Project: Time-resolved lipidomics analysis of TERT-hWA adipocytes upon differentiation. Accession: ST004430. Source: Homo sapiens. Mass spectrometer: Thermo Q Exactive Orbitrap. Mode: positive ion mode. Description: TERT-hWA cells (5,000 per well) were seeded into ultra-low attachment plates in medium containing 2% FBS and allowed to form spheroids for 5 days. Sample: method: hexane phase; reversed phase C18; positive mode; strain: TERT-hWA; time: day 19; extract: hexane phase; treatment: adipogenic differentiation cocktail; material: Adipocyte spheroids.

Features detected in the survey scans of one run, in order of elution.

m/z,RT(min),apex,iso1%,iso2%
299.1104,0.86,1.6e5,-,-
295.2117,0.86,1.5e5,-,-
269.1372,0.86,1.4e5,-,-
260.1496,0.86,1.2e5,-,-
257.1364,0.86,1.2e5,-,-
288.2172,0.86,1.1e5,-,-
320.2434,0.86,1.1e5,-,-
276.2172,0.86,1.1e5,-,-
282.2279,0.86,9.6e4,-,-
262.1651,0.86,9.2e4,-,-
300.2781,0.86,9.2e4,-,-
272.1858,0.86,8.6e4,-,-
288.1807,0.86,8.4e4,-,-
258.2067,0.86,7.1e4,-,-
294.1915,0.86,6.8e4,-,-
280.1756,0.86,6.4e4,-,-
307.1876,0.86,5.8e4,-,-
336.2383,0.86,5.1e4,-,-
272.1493,0.86,3.7e4,-,-
278.1601,0.91,2.6e5,-,-
302.1596,0.91,2.2e5,-,-
300.1422,0.91,2.1e5,-,-
310.2227,0.91,1.5e5,-,-
293.1965,0.91,1.5e5,-,-
294.1549,0.91,1.3e5,-,-
368.2646,0.91,1.1e5,-,-
350.2542,0.91,1.1e5,-,-
272.2223,0.91,9.4e4,-,-
327.1783,0.91,9.0e4,-,-
322.2230,0.91,8.9e4,-,-
278.1963,0.91,7.1e4,-,-
338.2540,0.91,7.1e4,-,-
324.2027,0.91,5.7e4,-,-
290.1602,0.91,3.8e4,-,-
338.2174,0.91,3.5e4,-,-
321.2039,0.91,3.4e4,-,-
251.1620,0.95,2.6e5,-,-
330.1913,0.95,2.2e5,-,-
266.1965,0.95,1.4e5,-,-
330.1529,0.95,1.2e5,-,-
302.1965,0.95,1.1e5,-,-
290.1965,0.95,9.9e4,-,-
294.2279,0.95,9.8e4,-,-
426.3067,0.95,7.9e4,-,-
280.2485,0.95,7.8e4,-,-
535.3359,0.95,7.8e4,-,-
491.3092,0.95,7.5e4,-,-
274.1650,0.95,5.9e4,-,-
292.1757,0.95,5.9e4,-,-
360.2008,0.95,3.5e4,-,-
286.9490,0.95,2.4e4,-,-
294.2641,1.00,2.4e5,-,-
331.0023,1.00,2.3e5,-,-
558.4219,1.00,2.0e5,-,-
304.1762,1.00,1.6e5,-,-
376.0602,1.00,1.4e5,-,-
332.2433,1.00,1.4e5,-,-
299.1830,1.00,1.3e5,-,-
256.1908,1.00,1.2e5,-,-
332.2796,1.00,1.0e5,-,-
284.2221,1.00,9.9e4,-,-
300.2536,1.00,9.9e4,-,-
344.2433,1.00,9.2e4,-,-
447.2830,1.00,8.6e4,-,-
338.2326,1.00,7.7e4,-,-
304.2121,1.00,7.6e4,-,-
253.1799,1.00,7.4e4,-,-
270.2066,1.00,7.4e4,-,-
346.2227,1.00,7.3e4,-,-
320.2071,1.00,7.3e4,-,-
253.1432,1.00,6.9e4,-,-
302.2328,1.00,6.6e4,-,-
376.2334,1.00,6.6e4,-,-
298.2378,1.00,6.6e4,-,-
318.2277,1.00,6.5e4,-,-
360.2382,1.00,6.3e4,-,-
330.2640,1.00,6.2e4,-,-
350.2175,1.00,5.9e4,-,-
342.1919,1.00,5.8e4,-,-
344.2797,1.00,5.6e4,-,-
362.2170,1.00,4.3e4,-,-
404.2650,1.00,3.8e4,-,-
364.2336,1.00,3.4e4,-,-
313.1634,1.00,3.4e4,-,-
418.2446,1.00,2.9e4,-,-
266.2328,1.04,2.3e5,-,-
271.1887,1.04,1.3e5,-,-
290.2842,1.04,9.1e4,-,-
297.1689,1.04,7.0e4,-,-
288.2536,1.04,6.7e4,-,-
295.1538,1.04,6.2e4,-,-
332.2067,1.04,5.4e4,-,-
340.2847,1.04,4.8e4,-,-
332.1200,1.04,4.5e4,-,-
332.3314,1.04,4.0e4,-,-
328.2848,1.04,3.4e4,-,-
318.1913,1.09,1.7e5,-,-
308.7627,1.09,6.1e4,-,-
340.7935,1.09,5.5e4,-,-
266.1390,1.09,5.0e4,-,-
384.6910,1.09,5.0e4,-,-
326.7322,1.09,4.6e4,-,-
281.1382,1.09,4.6e4,-,-
306.7656,1.09,4.0e4,-,-
259.2059,1.09,3.9e4,-,-
310.7597,1.09,3.9e4,-,-
418.3170,1.09,3.5e4,-,-
442.6500,1.09,3.4e4,-,-
366.7214,1.09,3.3e4,-,-
289.8336,1.09,3.1e4,-,-
252.8010,1.09,2.5e4,-,-
324.7352,1.13,8.1e4,-,-
382.6938,1.13,6.4e4,-,-
283.1441,1.13,5.5e4,-,-
322.7381,1.13,5.2e4,-,-
250.8041,1.13,5.1e4,-,-
266.7765,1.13,3.9e4,-,-
380.6969,1.13,3.7e4,-,-
291.8306,1.13,3.6e4,-,-
284.8496,1.13,3.5e4,-,-
264.7795,1.13,3.4e4,-,-
440.6528,1.13,3.4e4,-,-
426.6773,1.13,3.3e4,-,-
368.7183,1.13,2.7e4,-,-
400.7672,1.13,2.7e4,-,-
307.8030,1.13,2.7e4,-,-
458.7087,1.13,2.4e4,-,-
402.7643,1.13,2.3e4,-,-
514.6702,1.13,2.2e4,-,-
450.6942,1.13,2.0e4,-,-
542.5949,1.13,1.9e4,-,-
444.6475,1.13,1.8e4,-,-
376.2697,1.18,1.4e5,-,-
274.2015,1.18,1.2e5,-,-
372.2384,1.18,1.1e5,-,-
281.1749,1.18,8.4e4,-,-
326.2331,1.18,4.7e4,-,-
456.7112,1.18,3.9e4,-,-
331.2112,1.18,3.8e4,-,-
353.1946,1.18,3.7e4,-,-
408.7080,1.18,3.4e4,-,-
396.7553,1.18,3.0e4,-,-
300.9925,1.18,2.3e4,-,-
484.6363,1.18,2.0e4,-,-
328.7292,1.18,1.4e4,-,-
342.2277,1.22,2.4e5,-,-
369.1911,1.22,2.3e5,-,-
328.1334,1.22,2.0e5,-,-
351.2491,1.22,2.0e5,-,-
370.2591,1.22,1.6e5,22,-
269.1749,1.22,1.2e5,-,-
400.2698,1.22,1.2e5,-,-
314.2327,1.22,1.1e5,-,-
256.8210,1.22,5.9e4,-,-
338.7965,1.22,5.8e4,-,-
290.7936,1.22,4.1e4,-,-
312.7826,1.22,3.4e4,-,-
732.5475,1.22,3.3e4,-,-
368.8222,1.22,3.1e4,-,-
279.1955,1.22,3.0e4,-,-
350.7495,1.22,2.8e4,-,-
324.2749,1.22,2.3e4,-,-
454.7141,1.22,2.2e4,-,-
307.2476,1.22,2.1e4,-,-
400.7496,1.22,2.1e4,-,-
342.8085,1.22,2.0e4,-,-
251.8794,1.22,1.8e4,-,-
316.2485,1.27,9.5e4,-,-
315.1360,1.27,7.7e4,-,-
254.8239,1.27,4.8e4,-,-
316.7767,1.27,3.9e4,-,-
631.3936,1.27,2.7e4,-,-
406.7110,1.27,2.4e4,-,-
322.2953,1.27,2.2e4,-,-
524.6257,1.27,1.7e4,-,-
300.2172,1.31,2.7e5,-,-
328.2485,1.31,1.6e5,-,-
283.1906,1.31,1.6e5,-,-
402.2856,1.31,7.6e4,-,-
282.8350,1.31,6.1e4,-,-
543.3414,1.31,5.9e4,77,-
279.1018,1.31,5.8e4,-,-
251.1278,1.31,4.6e4,-,-
587.3670,1.31,4.4e4,-,-
609.3802,1.31,3.8e4,-,-
398.7523,1.31,3.7e4,-,-
790.5893,1.31,3.0e4,-,-
296.1859,1.31,2.7e4,-,-
374.7354,1.31,2.3e4,-,-
275.8584,1.31,1.8e4,-,-
418.2807,1.31,1.5e4,-,-
368.2800,1.36,2.5e5,19,-
316.2123,1.36,1.5e5,-,-
299.1757,1.36,8.0e4,-,-
521.3278,1.36,7.1e4,59,-
368.2436,1.36,6.3e4,-,-
565.3540,1.36,5.8e4,60,-
265.1803,1.36,5.6e4,-,-
267.1595,1.36,4.5e4,-,-
364.3059,1.36,3.8e4,-,-
306.2641,1.36,2.7e4,-,-
311.2208,1.36,2.4e4,-,-
358.2595,1.36,2.2e4,-,-
422.7696,1.36,2.1e4,-,-
432.6946,1.36,1.8e4,-,-
334.7765,1.36,1.8e4,-,-
263.1644,1.36,1.7e4,-,-
370.2017,1.40,1.9e5,31,-
322.2124,1.40,1.5e5,-,-
325.1437,1.40,1.5e5,-,-
334.2227,1.40,1.3e5,-,-
362.2539,1.40,6.9e4,-,-
499.3147,1.40,6.3e4,81,-
314.7796,1.40,5.0e4,-,-
364.8105,1.40,3.8e4,-,-
292.1504,1.40,3.3e4,-,-
466.6670,1.40,2.7e4,-,-
400.2337,1.40,2.7e4,-,-
293.2109,1.40,2.6e4,-,-
356.9477,1.40,2.4e4,-,-
464.6700,1.40,2.3e4,-,-
430.6973,1.40,2.0e4,-,-
252.1598,1.40,1.5e4,-,-
280.8380,1.45,9.1e4,-,-
266.2119,1.45,6.9e4,-,-
273.8614,1.45,5.3e4,-,-
477.3013,1.45,5.1e4,-,-
302.1541,1.45,4.2e4,-,-
267.9177,1.45,3.4e4,-,-
348.7524,1.45,3.3e4,-,-
892.5423,1.45,3.2e4,-,-
374.7660,1.45,2.3e4,-,-
352.7842,1.45,1.7e4,-,-
375.0667,1.45,1.7e4,-,-
402.3582,1.45,1.7e4,-,-
371.3161,1.45,1.6e4,-,-
378.3007,1.49,1.9e5,-,-
308.2223,1.49,1.1e5,-,-
366.2644,1.49,7.5e4,-,-
386.2909,1.49,6.3e4,-,-
848.5158,1.49,4.4e4,42,-
804.4902,1.49,3.5e4,-,-
292.7907,1.49,3.3e4,-,-
428.3015,1.49,3.1e4,-,-
258.8181,1.49,2.9e4,-,-
372.7384,1.49,2.9e4,-,-
382.8374,1.49,2.4e4,-,-
629.3702,1.49,2.3e4,-,-
287.2005,1.49,2.3e4,-,-
326.8231,1.49,2.0e4,-,-
337.3147,1.49,2.0e4,-,-
468.6640,1.49,1.8e4,-,-
334.7641,1.49,1.7e4,-,-
256.0930,1.49,1.5e4,-,-
354.2277,1.54,2.0e5,-,-
337.2010,1.54,1.9e5,-,-
390.2044,1.54,1.4e5,-,-
325.2012,1.54,1.1e5,20,-
338.2326,1.54,4.6e4,-,-
760.4630,1.54,4.2e4,-,-
398.2543,1.54,2.9e4,-,-
280.1911,1.54,1.6e4,-,-
261.2215,1.54,1.4e4,-,-
368.3164,1.58,4.6e4,-,-
354.3006,1.58,3.4e4,-,-
716.4377,1.58,3.4e4,-,-
430.3170,1.58,3.1e4,-,-
310.2744,1.58,3.0e4,-,-
307.1904,1.58,2.2e4,-,-
378.3214,1.58,2.2e4,-,-
416.3014,1.58,1.8e4,-,-
444.2962,1.58,1.5e4,-,-
335.1256,1.63,2.2e5,17,-
372.2748,1.63,6.2e4,-,-
251.2005,1.63,6.0e4,-,-
351.0996,1.63,4.3e4,-,-
274.8083,1.63,1.5e4,-,-
281.8429,1.63,1.5e4,-,-
529.3829,1.67,8.8e4,54,-
551.3960,1.67,6.0e4,67,-
285.2061,1.67,2.5e4,-,-
462.3538,1.67,2.5e4,-,-
338.2538,1.67,2.0e4,-,-
388.3424,1.67,1.4e4,-,-
507.3698,1.72,1.4e5,54,-
378.9297,1.72,2.2e4,-,-
315.2723,1.72,1.6e4,-,-
485.3566,1.76,2.1e5,49,-
269.2112,1.76,1.1e5,-,-
952.6777,1.76,2.6e4,-,-
463.3433,1.81,2.7e5,51,-
312.2301,1.81,2.6e5,-,-
492.3172,1.81,1.4e5,-,-
330.2194,1.81,1.3e5,-,-
464.2860,1.81,9.0e4,-,-
908.6523,1.81,5.9e4,60,-
352.2487,1.81,4.2e4,-,-
532.3849,1.81,3.3e4,-,-
268.8647,1.81,3.0e4,-,-
302.2692,1.81,2.8e4,-,-
324.2016,1.81,2.7e4,-,-
576.4114,1.81,2.1e4,-,-
285.9640,1.81,1.8e4,-,-
301.2932,1.81,1.6e4,-,-
358.7809,1.81,1.6e4,-,-
820.5998,1.85,2.2e5,52,-
864.6263,1.85,1.3e5,37,-
304.2632,1.85,7.0e4,-,-
702.5002,1.85,5.8e4,-,-
317.1152,1.85,5.6e4,-,-
354.2643,1.85,4.5e4,-,-
310.2015,1.85,3.8e4,-,-
265.1438,1.85,3.6e4,-,-
746.5266,1.85,3.2e4,-,-
338.8488,1.85,2.5e4,-,-
440.3593,1.85,2.2e4,-,-
379.2524,1.85,1.9e4,-,-
410.7833,1.85,1.6e4,-,-
256.0871,1.85,1.5e4,-,-
259.1907,1.90,2.9e5,15,-
304.2485,1.90,2.8e5,-,-
399.2509,1.90,1.8e5,-,-
273.1850,1.90,9.3e4,-,-
658.4743,1.90,8.5e4,28,-
336.1956,1.90,6.9e4,-,-
318.2429,1.90,5.2e4,-,-
276.2172,1.90,3.9e4,-,-
386.2905,1.94,1.8e5,22,-
614.4480,1.94,1.1e5,35,-
397.3040,1.94,7.7e4,40,-
488.3587,1.94,4.0e4,37,-
396.3325,1.94,2.7e4,-,-
570.4220,1.99,1.7e5,31,-
444.3323,1.99,5.1e4,-,-
277.2162,1.99,4.2e4,-,-
316.9390,1.99,3.3e4,-,-
810.5586,1.99,2.8e4,-,-
434.8528,1.99,1.8e4,-,-
422.8093,1.99,1.4e4,-,-
526.3956,2.03,2.3e5,29,-
766.5313,2.03,4.5e4,-,-
400.3068,2.03,4.2e4,-,-
354.8217,2.03,2.1e4,-,-
722.5053,2.08,8.6e4,47,-
312.2533,2.12,2.0e5,-,-
678.4791,2.12,1.9e5,43,-
291.1955,2.12,7.4e4,-,-
284.2221,2.12,7.1e4,-,-
322.2953,2.12,3.0e4,-,-
390.2852,2.12,2.9e4,-,-
586.4536,2.12,2.5e4,-,-
286.8340,2.12,2.4e4,-,-
510.4006,2.12,2.4e4,-,-
476.3065,2.12,2.1e4,-,-
513.3224,2.12,2.0e4,-,-
424.8235,2.12,1.7e4,-,-
396.8073,2.12,1.5e4,-,-
389.1120,2.17,2.2e5,28,21
374.2902,2.17,9.5e4,-,-
278.8935,2.17,9.3e4,-,-
406.1386,2.17,7.5e4,-,-
411.0940,2.17,7.2e4,34,-
297.0826,2.17,6.9e4,-,-
466.3743,2.17,5.9e4,-,-
284.8377,2.17,3.3e4,-,-
560.3798,2.17,2.8e4,-,-
371.1015,2.17,2.1e4,-,-
462.1470,2.17,2.1e4,-,-
499.3143,2.17,1.5e4,-,-
394.3166,2.21,2.7e5,18,-
368.2797,2.21,2.2e5,19,-
340.2483,2.21,1.5e5,-,-
422.3479,2.21,1.3e5,25,-
432.1963,2.21,9.3e4,-,-
267.1595,2.21,5.0e4,-,-
362.8660,2.21,4.2e4,-,-
352.8245,2.21,3.1e4,-,-
516.3535,2.21,3.1e4,-,-
388.2693,2.21,3.0e4,-,-
542.4270,2.21,2.7e4,-,-
278.2692,2.21,2.6e4,-,-
367.2480,2.21,2.4e4,-,-
453.3415,2.21,2.0e4,-,-
299.3503,2.21,1.7e4,-,-
350.2539,2.21,1.6e4,-,-
336.8517,2.25,3.3e4,-,-
537.1664,2.25,1.7e4,-,-
421.3178,2.25,1.5e4,-,-
344.7927,2.25,1.5e4,-,-
378.3215,2.30,2.0e5,17,-
425.2148,2.30,1.9e5,-,-
480.3536,2.30,8.6e4,-,-
350.2903,2.30,7.3e4,-,-
672.4896,2.30,5.8e4,-,-
279.1955,2.30,5.5e4,-,-
420.2597,2.30,4.9e4,-,-
574.4314,2.30,3.3e4,-,-
473.3451,2.30,2.9e4,-,-
355.2455,2.30,2.7e4,-,-
328.8201,2.30,2.1e4,-,-
